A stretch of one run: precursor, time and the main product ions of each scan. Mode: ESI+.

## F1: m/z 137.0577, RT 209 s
[60.986, 100] [61.020, 5] [71.072, 5] [72.933, 6] [97.058, 6] [120.951, 36] [121.039, 88] [121.077, 4] [121.148, 7] [130.908, 9]

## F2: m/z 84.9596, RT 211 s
[74.859, 100]

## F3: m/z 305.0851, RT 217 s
[84.045, 27] [84.084, 3] [96.995, 29] [108.013, 54] [108.047, 5] [109.063, 28] [109.095, 3] [132.981, 28] [133.031, 3] [173.041, 100] [173.101, 2] [210.118, 5] [224.012, 7] [232.869, 22] [271.826, 14] [271.849, 5] [292.857, 11] [298.948, 14]

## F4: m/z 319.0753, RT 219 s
[71.074, 3] [77.016, 8] [77.041, 1] [80.948, 3] [170.169, 1] [174.036, 3] [174.190, 1] [177.791, 1] [210.144, 2] [224.984, 3] [236.831, 2] [281.831, 2] [319.075, 100]

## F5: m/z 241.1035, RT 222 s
[72.935, 55] [84.046, 64] [87.044, 57] [101.068, 51] [131.914, 29] [136.930, 100] [136.976, 6] [142.976, 48] [152.021, 68] [172.861, 13] [172.871, 5] [183.002, 58] [183.149, 89] [183.175, 15] [183.863, 28] [198.092, 42]

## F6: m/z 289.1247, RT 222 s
[100.047, 22] [107.049, 32] [137.135, 9] [145.075, 44] [145.904, 5] [150.993, 18] [157.043, 100] [160.134, 34] [173.865, 95] [173.938, 5] [191.085, 54] [217.923, 5] [218.069, 8] [226.060, 9] [251.318, 7] [255.032, 26] [255.054, 9] [271.106, 58]

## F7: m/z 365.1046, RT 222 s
[90.902, 100] [287.815, 55] [287.979, 34] [339.201, 16]

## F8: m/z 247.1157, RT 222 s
[115.008, 49] [119.021, 55] [131.001, 83] [143.882, 12] [156.975, 81] [158.032, 41] [160.042, 80] [160.112, 9] [168.986, 33] [183.118, 12] [183.132, 11] [188.907, 100] [188.940, 13] [201.897, 19] [208.910, 21] [212.942, 28] [231.854, 26] [247.113, 28]

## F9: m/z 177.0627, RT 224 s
[78.953, 32] [78.995, 3] [84.960, 29] [93.032, 47] [116.907, 17] [118.919, 100] [118.978, 3] [120.953, 85] [123.011, 4] [133.965, 24] [138.961, 80] [153.153, 11]

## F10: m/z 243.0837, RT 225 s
[81.986, 44] [81.997, 18] [85.042, 55] [106.853, 8] [109.042, 8] [109.969, 75] [109.997, 9] [110.012, 6] [113.982, 43] [115.035, 100] [115.082, 4] [117.051, 82] [117.084, 6] [123.041, 32] [165.088, 62] [165.126, 6] [181.086, 51] [198.872, 31]

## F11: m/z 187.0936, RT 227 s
[72.937, 44] [72.979, 3] [83.068, 31] [84.958, 39] [84.994, 3] [85.037, 11] [102.008, 100] [102.044, 6] [107.905, 34] [140.952, 31] [151.864, 5]

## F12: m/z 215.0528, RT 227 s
[76.080, 23] [76.871, 19] [81.965, 6] [92.966, 47] [94.964, 38] [95.009, 3] [112.075, 16] [112.108, 3] [131.850, 4] [135.870, 100] [137.962, 80] [138.013, 11] [174.965, 32] [174.989, 7] [175.032, 3] [180.122, 4] [185.012, 88] [185.075, 5]

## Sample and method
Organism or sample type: Homo sapiens
MS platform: 6540 Q-TOF LC/MS
Sample: treatment: IL-12/IL-18 cytokines; material: MAIT cells (CD161+ TCR Va7.2+), intracellular extract; time: 16 h
Project: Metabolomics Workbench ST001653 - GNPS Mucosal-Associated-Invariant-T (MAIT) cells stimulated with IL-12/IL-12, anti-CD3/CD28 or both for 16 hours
